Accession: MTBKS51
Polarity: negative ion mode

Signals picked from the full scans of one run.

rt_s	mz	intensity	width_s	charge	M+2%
513	146.941	2.2e1	6	-	-
514	190.931	1.5e1	4	-	-
514	110.952	8.1e0	9	-	-
514	145.933	2.2e1	6	-	-
514	215.860	5.1e0	7	-	-
515	217.867	1.6e1	4	-	-
515	171.871	1.1e1	6	-	-
517	128.931	6.7e0	4	-	-
518	379.794	6.1e0	5	-	-
518	102.951	3.8e1	43	-	-
519	183.019	1.9e1	6	-	-
519	135.900	1.0e1	4	-	-
520	144.923	2.3e1	4	-	-
520	118.996	9.6e0	6	-	-
520	270.873	6.1e0	11	-	-
521	137.900	6.1e0	7	-	-
521	272.795	6.1e0	4	-	-
521	685.475	5.1e0	4	-	-
521	225.898	5.1e0	7	-	-
522	145.934	2.4e1	4	-	-
522	134.899	1.0e1	9	-	-
522	218.873	1.0e1	5	-	-
522	475.821	5.1e0	5	-	-
522	190.928	1.5e1	4	-	-
522	352.856	1.1e1	5	-	-
522	171.934	9.1e0	4	-	-
523	162.897	7.1e0	5	-	-
523	114.936	1.4e1	11	-	-
523	200.864	8.0e0	4	-	-
523	119.918	5.1e0	5	-	-
524	112.988	1.0e1	4	-	-
524	173.877	2.8e1	6	-	-
524	163.910	4.1e0	4	-	-
525	378.782	6.1e0	4	-	-
526	216.869	5.1e0	5	-	-
526	135.900	5.1e0	3	-	-
527	145.933	1.9e1	3	-	-
527	217.865	1.0e1	3	-	-
528	118.930	1.0e1	5	-	-
528	206.973	3.5e1	5	-	-
528	128.932	7.1e0	5	-	-
528	118.015	3.0e0	4	-	-
529	118.994	7.1e0	7	-	-
529	167.888	3.0e0	4	-	-
530	103.925	2.1e1	5	-	-
531	447.131	3.7e1	3	1	-
531	103.921	2.4e1	10	-	-
531	162.985	1.4e1	7	-	-
531	134.989	1.3e1	3	-	-
532	162.924	6.1e0	4	-	-
532	180.902	4.1e0	7	-	-
532	104.931	3.0e0	6	-	-
532	172.868	1.0e1	5	-	-
532	333.788	3.0e0	5	-	-
533	112.988	8.1e0	5	-	-
533	190.934	1.2e1	7	-	-
534	469.780	4.1e0	4	-	-
534	146.942	2.8e1	4	-	-
534	174.885	1.3e1	3	-	-
535	117.931	3.5e1	18	-	-
535	125.930	2.4e1	49	-	-
535	126.937	6.1e0	5	-	-
535	216.860	1.2e1	4	-	-
535	206.914	6.1e0	6	-	-
536	218.870	1.7e1	10	-	-
536	262.864	1.4e1	6	-	-
537	102.950	3.3e1	4	-	-
537	675.014	1.0e1	3	-	-
537	676.035	2.7e1	7	-	-
537	528.093	2.4e1	11	-	-
537	151.925	6.8e0	3	-	-
538	199.853	1.1e1	3	-	-
538	675.014	1.0e1	3	-	-
538	100.957	6.3e0	5	-	-
538	820.899	4.1e0	4	-	-
538	647.019	4.3e1	7	-	-
538	137.011	4.1e1	49	-	-
538	678.026	1.6e1	6	-	-
538	125.877	6.1e0	5	-	-
539	501.135	1.8e1	5	-	-
539	645.015	1.0e1	5	-	-
540	190.930	1.6e1	2	-	-
540	183.019	1.0e1	3	-	-
540	677.059	4.1e0	3	-	-
540	532.094	2.4e1	4	-	-
540	556.012	2.0e1	11	-	-
540	118.931	1.1e1	5	-	-
540	134.899	9.1e0	2	-	-
541	447.142	1.7e1	4	-	-
541	794.925	7.1e0	2	-	-
541	173.933	5.1e0	3	-	-
542	118.999	7.1e0	3	-	-
543	532.085	1.7e1	4	-	-
543	104.931	4.1e0	5	-	-
543	172.869	1.0e1	6	-	-
543	628.031	6.1e0	4	-	-
544	154.938	4.2e0	4	-	-
544	270.876	7.1e0	3	-	-
545	137.010	3.9e1	9	-	-
545	125.930	1.9e1	4	-	-
